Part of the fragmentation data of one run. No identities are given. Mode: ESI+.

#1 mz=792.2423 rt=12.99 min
MZ 117.095 INT 556,
MZ 409.280 INT 368,
MZ 424.281 INT 560,
MZ 453.306 INT 372,
MZ 467.321 INT 356,
MZ 482.328 INT 409,
MZ 511.349 INT 432,
MZ 540.374 INT 370,
MZ 679.475 INT 420,
MZ 737.516 INT 379,
MZ 744.863 INT 600,
MZ 745.193 INT 585,
MZ 745.528 INT 415,
MZ 745.865 INT 363,
MZ 788.288 INT 579,
MZ 788.544 INT 999,
MZ 788.786 INT 387,
MZ 789.045 INT 373

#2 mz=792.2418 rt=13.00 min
MZ 117.094 INT 526,
MZ 409.281 INT 340,
MZ 424.283 INT 366,
MZ 438.301 INT 510,
MZ 453.302 INT 436,
MZ 467.319 INT 397,
MZ 482.327 INT 549,
MZ 496.338 INT 378,
MZ 511.347 INT 454,
MZ 540.369 INT 360,
MZ 554.384 INT 355,
MZ 744.863 INT 336,
MZ 745.197 INT 605,
MZ 745.531 INT 413,
MZ 788.291 INT 542,
MZ 788.538 INT 999,
MZ 788.787 INT 700,
MZ 789.042 INT 432

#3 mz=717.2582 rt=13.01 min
MZ 133.091 INT 471,
MZ 175.139 INT 410,
MZ 233.181 INT 406,
MZ 360.223 INT 408,
MZ 417.269 INT 429,
MZ 439.291 INT 551,
MZ 475.318 INT 415,
MZ 504.333 INT 400,
MZ 511.342 INT 371,
MZ 519.343 INT 371,
MZ 533.358 INT 500,
MZ 548.362 INT 402,
MZ 681.719 INT 544,
MZ 714.486 INT 502,
MZ 714.741 INT 999,
MZ 714.985 INT 677,
MZ 715.238 INT 496,
MZ 715.487 INT 371

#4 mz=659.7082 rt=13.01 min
MZ 175.137 INT 40,
MZ 396.250 INT 29,
MZ 409.277 INT 30,
MZ 431.285 INT 40,
MZ 438.297 INT 39,
MZ 447.300 INT 41,
MZ 467.321 INT 49,
MZ 483.315 INT 30,
MZ 489.332 INT 34,
MZ 497.336 INT 35,
MZ 512.337 INT 30,
MZ 525.364 INT 35,
MZ 525.861 INT 29,
MZ 570.379 INT 35,
MZ 583.405 INT 43,
MZ 653.416 INT 34,
MZ 657.443 INT 34,
MZ 659.707 INT 999

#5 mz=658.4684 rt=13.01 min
MZ 175.135 INT 653,
MZ 409.278 INT 999,
MZ 438.294 INT 971,
MZ 447.300 INT 772,
MZ 454.301 INT 933,
MZ 467.321 INT 975,
MZ 479.299 INT 597,
MZ 490.330 INT 701,
MZ 496.333 INT 909,
MZ 496.843 INT 635,
MZ 505.343 INT 563,
MZ 512.332 INT 578,
MZ 512.843 INT 578,
MZ 525.365 INT 739,
MZ 525.865 INT 668,
MZ 554.385 INT 777,
MZ 570.380 INT 682,
MZ 655.944 INT 573

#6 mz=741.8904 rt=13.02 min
MZ 117.095 INT 206,
MZ 380.255 INT 245,
MZ 389.262 INT 225,
MZ 409.278 INT 420,
MZ 438.297 INT 462,
MZ 447.304 INT 293,
MZ 467.320 INT 427,
MZ 467.821 INT 188,
MZ 496.342 INT 424,
MZ 505.348 INT 199,
MZ 525.364 INT 244,
MZ 554.385 INT 291,
MZ 583.406 INT 192,
MZ 621.435 INT 229,
MZ 679.477 INT 271,
MZ 737.519 INT 250,
MZ 740.010 INT 672,
MZ 740.258 INT 999

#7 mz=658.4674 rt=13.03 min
MZ 117.095 INT 500,
MZ 396.248 INT 647,
MZ 409.275 INT 614,
MZ 425.272 INT 691,
MZ 438.298 INT 962,
MZ 438.795 INT 756,
MZ 454.288 INT 475,
MZ 496.338 INT 931,
MZ 505.348 INT 734,
MZ 525.357 INT 962,
MZ 525.858 INT 453,
MZ 541.358 INT 524,
MZ 554.383 INT 987,
MZ 570.384 INT 999,
MZ 583.408 INT 647,
MZ 595.388 INT 466,
MZ 599.907 INT 561,
MZ 653.425 INT 450

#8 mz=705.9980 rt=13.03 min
MZ 117.096 INT 153,
MZ 133.090 INT 197,
MZ 157.127 INT 119,
MZ 233.178 INT 118,
MZ 374.239 INT 121,
MZ 454.290 INT 131,
MZ 461.298 INT 149,
MZ 475.315 INT 128,
MZ 490.329 INT 141,
MZ 497.337 INT 135,
MZ 504.336 INT 165,
MZ 565.372 INT 128,
MZ 613.913 INT 120,
MZ 692.721 INT 146,
MZ 703.482 INT 537,
MZ 703.733 INT 999,
MZ 703.984 INT 755,
MZ 704.229 INT 451

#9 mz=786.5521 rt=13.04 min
MZ 117.093 INT 699,
MZ 157.126 INT 351,
MZ 184.080 INT 253,
MZ 419.269 INT 281,
MZ 424.281 INT 302,
MZ 453.302 INT 274,
MZ 467.324 INT 322,
MZ 482.325 INT 361,
MZ 496.342 INT 386,
MZ 511.348 INT 246,
MZ 525.863 INT 264,
MZ 651.438 INT 241,
MZ 745.195 INT 234,
MZ 784.032 INT 675,
MZ 784.282 INT 999,
MZ 784.535 INT 964,
MZ 784.788 INT 785,
MZ 785.040 INT 259

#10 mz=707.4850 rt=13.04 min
MZ 345.212 INT 46,
MZ 388.257 INT 50,
MZ 410.266 INT 44,
MZ 417.267 INT 49,
MZ 418.264 INT 45,
MZ 439.788 INT 43,
MZ 447.285 INT 43,
MZ 468.310 INT 48,
MZ 475.319 INT 69,
MZ 497.329 INT 44,
MZ 504.340 INT 58,
MZ 505.327 INT 44,
MZ 526.354 INT 59,
MZ 584.390 INT 44,
MZ 606.407 INT 50,
MZ 628.422 INT 44,
MZ 703.983 INT 136,
MZ 707.488 INT 999

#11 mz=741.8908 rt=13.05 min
MZ 380.255 INT 184,
MZ 389.261 INT 141,
MZ 409.274 INT 259,
MZ 409.779 INT 149,
MZ 438.296 INT 326,
MZ 447.304 INT 200,
MZ 467.319 INT 295,
MZ 467.820 INT 155,
MZ 496.341 INT 221,
MZ 496.841 INT 147,
MZ 505.345 INT 144,
MZ 525.359 INT 200,
MZ 554.384 INT 219,
MZ 563.389 INT 139,
MZ 679.474 INT 194,
MZ 737.518 INT 200,
MZ 740.008 INT 574,
MZ 740.257 INT 999

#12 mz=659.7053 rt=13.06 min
MZ 175.136 INT 37,
MZ 389.260 INT 40,
MZ 409.278 INT 52,
MZ 438.296 INT 36,
MZ 447.296 INT 35,
MZ 467.316 INT 49,
MZ 467.825 INT 40,
MZ 483.314 INT 37,
MZ 496.341 INT 48,
MZ 525.360 INT 35,
MZ 541.357 INT 35,
MZ 554.381 INT 47,
MZ 554.880 INT 35,
MZ 563.390 INT 35,
MZ 599.403 INT 39,
MZ 621.437 INT 46,
MZ 653.421 INT 41,
MZ 659.704 INT 999

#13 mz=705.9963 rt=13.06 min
MZ 133.088 INT 235,
MZ 446.291 INT 324,
MZ 461.295 INT 233,
MZ 468.312 INT 243,
MZ 475.311 INT 258,
MZ 497.336 INT 238,
MZ 519.347 INT 306,
MZ 533.361 INT 294,
MZ 534.360 INT 294,
MZ 548.359 INT 235,
MZ 570.381 INT 295,
MZ 613.414 INT 251,
MZ 670.458 INT 300,
MZ 703.477 INT 932,
MZ 703.729 INT 999,
MZ 703.982 INT 949,
MZ 704.236 INT 421,
MZ 704.478 INT 241

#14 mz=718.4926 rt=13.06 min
MZ 117.094 INT 54,
MZ 133.089 INT 40,
MZ 177.117 INT 34,
MZ 409.272 INT 46,
MZ 417.269 INT 39,
MZ 446.286 INT 36,
MZ 447.292 INT 37,
MZ 475.318 INT 41,
MZ 496.337 INT 48,
MZ 505.331 INT 49,
MZ 541.363 INT 53,
MZ 569.391 INT 45,
MZ 577.383 INT 40,
MZ 679.463 INT 33,
MZ 707.486 INT 34,
MZ 716.668 INT 40,
MZ 716.878 INT 72,
MZ 718.492 INT 999

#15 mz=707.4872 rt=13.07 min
MZ 99.082 INT 44,
MZ 117.096 INT 42,
MZ 175.137 INT 59,
MZ 396.253 INT 38,
MZ 403.252 INT 43,
MZ 424.277 INT 50,
MZ 439.286 INT 55,
MZ 454.296 INT 49,
MZ 482.323 INT 40,
MZ 505.333 INT 68,
MZ 519.340 INT 56,
MZ 555.374 INT 43,
MZ 562.381 INT 44,
MZ 570.381 INT 47,
MZ 599.401 INT 49,
MZ 642.436 INT 43,
MZ 703.980 INT 65,
MZ 707.484 INT 999

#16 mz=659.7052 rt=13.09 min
MZ 380.253 INT 57,
MZ 389.255 INT 42,
MZ 409.268 INT 61,
MZ 409.778 INT 54,
MZ 438.294 INT 62,
MZ 447.299 INT 52,
MZ 454.290 INT 63,
MZ 467.313 INT 48,
MZ 483.310 INT 43,
MZ 496.340 INT 75,
MZ 496.834 INT 43,
MZ 512.334 INT 44,
MZ 525.360 INT 60,
MZ 541.356 INT 55,
MZ 554.379 INT 67,
MZ 563.383 INT 48,
MZ 570.883 INT 52,
MZ 659.703 INT 999

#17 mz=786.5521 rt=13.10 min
MZ 115.078 INT 166,
MZ 117.093 INT 316,
MZ 157.124 INT 167,
MZ 175.136 INT 126,
MZ 184.077 INT 999,
MZ 453.299 INT 146,
MZ 477.305 INT 122,
MZ 482.319 INT 226,
MZ 505.340 INT 136,
MZ 511.346 INT 120,
MZ 563.387 INT 135,
MZ 569.387 INT 120,
MZ 621.423 INT 145,
MZ 784.026 INT 272,
MZ 784.283 INT 362,
MZ 784.532 INT 275,
MZ 784.780 INT 218,
MZ 785.029 INT 139

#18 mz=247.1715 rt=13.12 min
MZ 83.063 INT 45,
MZ 107.064 INT 87,
MZ 124.091 INT 999,
MZ 125.090 INT 118,
MZ 148.091 INT 226,
MZ 165.118 INT 132,
MZ 189.118 INT 34

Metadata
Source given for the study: food metagenome
MS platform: maXis
Run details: setting: solid material, frozen; food category: food_source_plant; method: C18 reverse phase UHPLC, ESI positive, Bruker maXis impact HD; extract: ethanol-water (19:1); material: Nutritional_drink_mix_or_meal_replacement_powder_NFS
Study: GFOP - Food - Beverage - Data set 1
MassIVE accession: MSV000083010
